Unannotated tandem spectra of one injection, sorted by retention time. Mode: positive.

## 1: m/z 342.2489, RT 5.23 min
mz_values <- c(158.059, 159.068, 160.074, 162.053, 172.076, 175.063, 185.085, 186.084, 198.090, 202.091, 244.128, 324.234, 340.232, 342.245)
intensity_values <- c(110, 298, 91, 93, 250, 71, 103, 100, 127, 58, 70, 104, 100, 999)

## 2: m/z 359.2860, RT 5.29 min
mz_values <- c(69.073, 73.033, 79.057, 81.071, 91.059, 93.071, 95.087, 97.067, 101.057, 107.083, 111.119, 135.118, 153.128, 171.140)
intensity_values <- c(234, 59, 61, 140, 59, 330, 161, 250, 63, 68, 185, 550, 999, 206)

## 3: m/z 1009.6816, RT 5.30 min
mz_values <- c(135.120, 153.128, 154.131, 171.139, 172.142, 189.149, 239.091, 257.100, 275.111, 293.124, 341.267, 359.279)
intensity_values <- c(48, 397, 44, 999, 91, 229, 40, 41, 40, 97, 108, 129)

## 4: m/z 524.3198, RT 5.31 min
mz_values <- c(95.087, 135.115, 146.990, 153.129, 169.049, 171.139, 209.085, 211.130, 246.046, 263.037, 272.160, 299.217, 357.188, 381.260)
intensity_values <- c(80, 116, 101, 420, 89, 212, 76, 335, 74, 83, 78, 87, 999, 666)

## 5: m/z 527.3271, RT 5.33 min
mz_values <- c(85.102, 119.084, 169.042, 187.054, 211.131, 212.128, 354.003, 357.189, 358.195, 381.263, 382.257, 401.924, 415.211, 527.319)
intensity_values <- c(70, 89, 326, 165, 536, 70, 80, 281, 83, 844, 262, 85, 74, 999)

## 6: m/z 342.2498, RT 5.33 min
mz_values <- c(158.061, 159.068, 160.075, 162.055, 172.078, 175.066, 176.063, 185.087, 186.089, 188.074, 198.095, 200.110, 216.095, 324.233)
intensity_values <- c(465, 999, 207, 510, 919, 376, 179, 152, 220, 510, 224, 169, 165, 407)

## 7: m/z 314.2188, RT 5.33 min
mz_values <- c(104.052, 146.060, 147.064, 153.064, 170.102, 171.105, 175.063, 184.077, 185.078, 186.054, 188.072, 199.093, 312.221, 314.214)
intensity_values <- c(65, 182, 103, 79, 154, 65, 703, 105, 67, 303, 421, 93, 175, 999)

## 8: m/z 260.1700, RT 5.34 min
mz_values <- c(146.065, 147.073, 158.065, 172.074, 175.065, 176.068, 187.060, 188.071, 200.069, 202.066, 217.162, 258.162)
intensity_values <- c(113, 92, 99, 106, 999, 65, 79, 147, 103, 123, 89, 106)

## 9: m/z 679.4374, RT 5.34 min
mz_values <- c(135.118, 147.070, 153.060, 153.127, 154.131, 163.147, 164.152, 171.064, 171.136, 181.159, 182.164, 189.150, 199.168, 275.115)
intensity_values <- c(408, 124, 116, 999, 115, 516, 113, 121, 759, 869, 111, 183, 703, 139)

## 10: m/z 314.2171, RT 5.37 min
mz_values <- c(133.046, 146.060, 147.068, 159.068, 172.074, 175.061, 184.074, 185.113, 186.059, 188.068, 189.071, 200.069, 202.084, 312.223)
intensity_values <- c(132, 552, 184, 225, 132, 999, 451, 128, 466, 390, 139, 285, 132, 203)

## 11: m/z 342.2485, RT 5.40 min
mz_values <- c(159.067, 172.076, 175.063, 176.056, 186.088, 188.983, 189.074, 194.100, 198.090, 200.106, 230.112, 244.135, 324.222, 325.237)
intensity_values <- c(999, 575, 505, 127, 307, 138, 148, 148, 321, 184, 201, 275, 349, 127)

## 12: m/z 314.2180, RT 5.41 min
mz_values <- c(146.065, 147.070, 174.053, 175.064, 176.073, 183.072, 186.052, 188.073, 199.105, 202.084, 212.070, 216.101, 312.214, 314.217)
intensity_values <- c(149, 107, 252, 601, 130, 65, 332, 200, 67, 90, 84, 72, 118, 999)

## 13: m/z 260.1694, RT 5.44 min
mz_values <- c(130.066, 146.064, 147.063, 160.066, 174.052, 175.063, 176.068, 186.051, 188.076, 189.080, 202.084, 258.149)
intensity_values <- c(214, 132, 107, 112, 132, 999, 332, 136, 161, 244, 136, 141)

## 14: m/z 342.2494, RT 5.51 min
mz_values <- c(146.058, 159.065, 172.074, 174.053, 175.060, 176.071, 184.080, 186.060, 188.078, 189.078, 201.080, 214.092, 340.235, 342.245)
intensity_values <- c(165, 110, 54, 52, 151, 57, 61, 68, 126, 71, 68, 61, 102, 999)

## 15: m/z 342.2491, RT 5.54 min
mz_values <- c(147.074, 159.064, 160.058, 162.065, 174.066, 175.066, 189.071, 198.095, 200.105, 201.080, 213.086, 230.125, 255.229, 340.262)
intensity_values <- c(822, 411, 426, 411, 426, 896, 470, 734, 646, 441, 632, 441, 426, 999)

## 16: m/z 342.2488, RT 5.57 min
mz_values <- c(69.074, 144.076, 159.065, 160.099, 174.055, 175.064, 176.071, 186.086, 188.069, 198.127, 202.084, 212.109, 317.800, 340.251)
intensity_values <- c(267, 244, 252, 228, 354, 999, 220, 252, 582, 228, 378, 220, 354, 559)

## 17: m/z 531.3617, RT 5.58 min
mz_values <- c(81.071, 95.085, 97.066, 105.069, 107.091, 135.118, 137.134, 153.127, 161.133, 162.138, 163.149, 171.138, 179.145, 181.158)
intensity_values <- c(58, 81, 78, 53, 50, 301, 243, 999, 473, 59, 54, 373, 190, 57)

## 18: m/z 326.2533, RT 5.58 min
mz_values <- c(83.051, 146.026, 148.113, 159.072, 172.078, 184.076, 185.084, 186.088, 221.106, 231.053, 245.085, 271.123, 275.885, 326.249)
intensity_values <- c(89, 120, 94, 300, 151, 252, 279, 77, 89, 103, 77, 125, 74, 999)

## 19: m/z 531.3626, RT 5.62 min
mz_values <- c(93.071, 95.087, 109.105, 111.087, 135.116, 137.135, 153.127, 161.133, 163.148, 171.139, 179.145, 181.159, 197.149, 199.168)
intensity_values <- c(114, 260, 153, 120, 240, 262, 999, 326, 317, 879, 630, 535, 123, 885)

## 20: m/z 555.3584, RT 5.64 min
mz_values <- c(187.055, 211.134, 239.164, 313.095, 357.188, 358.191, 385.235, 407.277, 408.287, 409.291, 410.294, 465.246, 553.333, 555.350)
intensity_values <- c(121, 197, 71, 85, 634, 79, 89, 191, 91, 285, 82, 61, 114, 999)

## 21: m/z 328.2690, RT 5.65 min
mz_values <- c(159.067, 161.116, 169.085, 170.106, 172.077, 184.077, 185.081, 186.090, 190.045, 198.092, 227.098, 326.247, 326.374, 328.265)
intensity_values <- c(184, 54, 49, 50, 144, 187, 159, 76, 49, 85, 62, 999, 60, 952)

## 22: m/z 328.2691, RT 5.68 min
mz_values <- c(146.057, 159.069, 160.070, 172.078, 184.075, 185.083, 187.083, 189.159, 198.090, 214.119, 253.084, 273.142, 275.980, 326.249)
intensity_values <- c(51, 287, 57, 131, 152, 176, 47, 53, 86, 59, 47, 65, 49, 999)

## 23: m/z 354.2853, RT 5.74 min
mz_values <- c(147.068, 149.061, 156.107, 159.065, 172.074, 198.090, 200.078, 202.130, 212.110, 256.170, 265.150, 296.203, 298.236, 352.267)
intensity_values <- c(215, 302, 207, 655, 999, 215, 241, 284, 284, 414, 293, 250, 224, 500)

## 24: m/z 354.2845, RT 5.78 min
mz_values <- c(158.057, 159.071, 172.075, 173.079, 184.083, 186.094, 200.105, 219.176, 256.166, 268.210, 284.184, 312.234, 352.267, 354.282)
intensity_values <- c(56, 148, 289, 110, 48, 114, 44, 46, 48, 44, 40, 46, 152, 999)

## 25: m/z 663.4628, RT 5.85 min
mz_values <- c(251.040, 327.062, 328.075, 383.139, 384.154, 407.207, 439.200, 440.205, 495.259, 496.272, 497.281, 551.326, 552.336, 607.388)
intensity_values <- c(128, 177, 87, 366, 106, 142, 687, 180, 999, 298, 208, 765, 286, 198)

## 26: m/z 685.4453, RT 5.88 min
mz_values <- c(199.096, 258.140, 259.154, 288.195, 301.835, 313.271, 354.002, 357.212, 412.057, 421.164, 552.341, 553.339, 608.389, 685.435)
intensity_values <- c(78, 75, 109, 75, 100, 81, 119, 100, 78, 72, 87, 91, 150, 999)

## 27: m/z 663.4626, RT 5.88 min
mz_values <- c(307.101, 327.084, 363.151, 383.140, 384.148, 439.201, 495.263, 496.272, 497.261, 551.329, 552.330, 607.387, 608.385, 609.396)
intensity_values <- c(73, 111, 58, 367, 102, 692, 999, 222, 64, 455, 132, 258, 122, 62)

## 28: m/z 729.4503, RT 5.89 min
mz_values <- c(184.082, 315.101, 333.114, 385.220, 404.305, 437.323, 438.323, 504.254, 531.283, 583.392, 685.437, 686.433, 687.436, 729.445)
intensity_values <- c(80, 388, 105, 212, 94, 553, 83, 85, 182, 94, 999, 526, 118, 567)

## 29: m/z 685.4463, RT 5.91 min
mz_values <- c(114.101, 256.125, 269.234, 274.172, 275.176, 289.213, 301.138, 342.960, 353.271, 432.078, 440.206, 552.325, 597.947, 610.403)
intensity_values <- c(247, 397, 290, 279, 301, 483, 247, 236, 999, 258, 279, 247, 258, 258)

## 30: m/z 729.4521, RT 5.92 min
mz_values <- c(239.163, 245.027, 315.107, 316.097, 364.172, 437.320, 438.323, 531.266, 532.285, 583.383, 685.438, 686.438, 687.446, 729.446)
intensity_values <- c(109, 70, 292, 75, 70, 479, 210, 115, 107, 210, 999, 395, 199, 776)

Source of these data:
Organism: Pseudomonas aeruginosa
Mass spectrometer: microTOF LC
Preparation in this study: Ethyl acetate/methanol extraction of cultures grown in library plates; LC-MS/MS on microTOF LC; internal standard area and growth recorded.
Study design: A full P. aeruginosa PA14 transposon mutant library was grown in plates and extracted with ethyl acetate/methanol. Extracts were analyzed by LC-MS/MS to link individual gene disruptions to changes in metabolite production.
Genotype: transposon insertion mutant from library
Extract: ethyl acetate/methanol
Strain: PA14
Project: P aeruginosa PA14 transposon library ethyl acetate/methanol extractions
